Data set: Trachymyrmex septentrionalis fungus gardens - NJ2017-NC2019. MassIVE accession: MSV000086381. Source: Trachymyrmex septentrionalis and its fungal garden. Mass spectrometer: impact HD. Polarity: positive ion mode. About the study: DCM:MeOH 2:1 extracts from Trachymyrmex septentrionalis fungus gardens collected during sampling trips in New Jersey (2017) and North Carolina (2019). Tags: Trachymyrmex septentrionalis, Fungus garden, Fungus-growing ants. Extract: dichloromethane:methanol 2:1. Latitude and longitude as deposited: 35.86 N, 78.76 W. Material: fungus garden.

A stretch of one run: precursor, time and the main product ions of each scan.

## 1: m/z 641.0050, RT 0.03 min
(602.0236,1.00);(622.0298,0.20)

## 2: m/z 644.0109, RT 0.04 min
(582.0267,0.07);(602.0167,0.31);(603.0235,0.07);(619.9650,0.05);(622.0308,0.06);(644.0110,1.00)

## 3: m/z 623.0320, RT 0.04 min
(269.9241,0.04);(287.9356,0.04);(289.9311,0.06);(331.9448,0.10);(351.9513,0.06);(393.9631,0.18);(413.9712,0.11);(415.9692,0.10);(455.9828,0.16);(457.9791,0.05);(475.9889,0.18);(477.9863,0.31);(478.9822,0.04);(540.0045,0.84);(541.0069,0.10);(558.0147,0.27);(559.0177,0.04);(623.0317,1.00)

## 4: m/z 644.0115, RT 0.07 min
(602.0186,0.33);(637.9762,0.05);(644.0089,1.00)

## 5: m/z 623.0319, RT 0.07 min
(289.9319,0.06);(290.9165,0.04);(291.9266,0.04);(331.9436,0.09);(351.9527,0.07);(393.9628,0.16);(413.9703,0.11);(415.9669,0.11);(455.9825,0.15);(457.9780,0.05);(475.9903,0.20);(477.9853,0.31);(540.0043,0.85);(541.0067,0.09);(558.0139,0.28);(623.0316,1.00)

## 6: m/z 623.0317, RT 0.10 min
(289.9327,0.05);(290.9149,0.04);(331.9444,0.09);(351.9523,0.07);(353.9470,0.04);(393.9638,0.19);(413.9705,0.10);(415.9669,0.12);(455.9819,0.16);(457.9800,0.05);(475.9894,0.18);(477.9852,0.30);(478.9805,0.04);(540.0039,0.83);(541.0060,0.09);(558.0156,0.27);(623.0313,1.00)

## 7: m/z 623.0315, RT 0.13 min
(269.9235,0.05);(287.9360,0.04);(289.9310,0.06);(331.9447,0.10);(351.9527,0.08);(353.9474,0.04);(373.9560,0.04);(393.9640,0.19);(395.9604,0.04);(413.9712,0.14);(415.9666,0.13);(455.9834,0.17);(457.9788,0.05);(475.9899,0.20);(477.9852,0.35);(540.0040,0.87);(541.0074,0.10);(558.0154,0.30);(623.0320,1.00)

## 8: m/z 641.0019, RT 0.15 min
(602.0246,1.00);(603.0212,0.27)

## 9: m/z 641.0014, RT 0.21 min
(602.0231,1.00);(603.0275,0.16);(622.0189,0.24)

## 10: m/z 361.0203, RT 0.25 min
(69.0011,0.05);(81.0025,0.03);(84.9977,0.82);(86.0026,0.04);(91.0093,0.06);(96.9995,0.24);(98.0021,0.02);(99.0162,0.05);(103.0103,0.02);(109.0006,0.16);(115.0122,0.08);(127.0138,0.62);(128.0169,0.07);(145.0263,1.00);(146.0295,0.08);(163.0385,0.30);(164.0412,0.05);(165.0441,0.02);(180.0674,0.03);(203.0331,0.04)

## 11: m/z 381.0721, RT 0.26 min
(118.0602,0.21);(127.0132,0.13);(130.0248,0.38);(136.0382,0.14);(138.0314,0.27);(148.0363,0.14);(156.0126,0.11);(160.0262,0.13);(175.0359,1.00);(176.0406,0.11);(187.0386,0.28);(189.0539,0.20);(193.0367,0.19);(202.0509,0.12);(203.0345,0.24);(205.0499,0.11);(208.0541,0.11);(211.0509,0.13);(217.0523,0.39);(218.0545,0.11);(231.0335,0.24);(231.0679,0.34);(233.0482,0.17);(235.0516,0.15);(247.0502,0.11);(249.0687,0.11);(250.0795,0.19);(381.0688,0.13)

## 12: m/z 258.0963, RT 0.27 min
(71.0399,0.03);(86.0660,0.24);(98.9554,0.17);(104.0792,0.72);(105.0828,0.03);(124.0138,0.54);(124.9744,1.00);(125.0166,0.05);(125.9787,0.02);(157.0144,0.02);(166.0414,0.09);(184.0542,0.58);(185.0572,0.04);(235.0510,0.03);(258.0963,0.05)
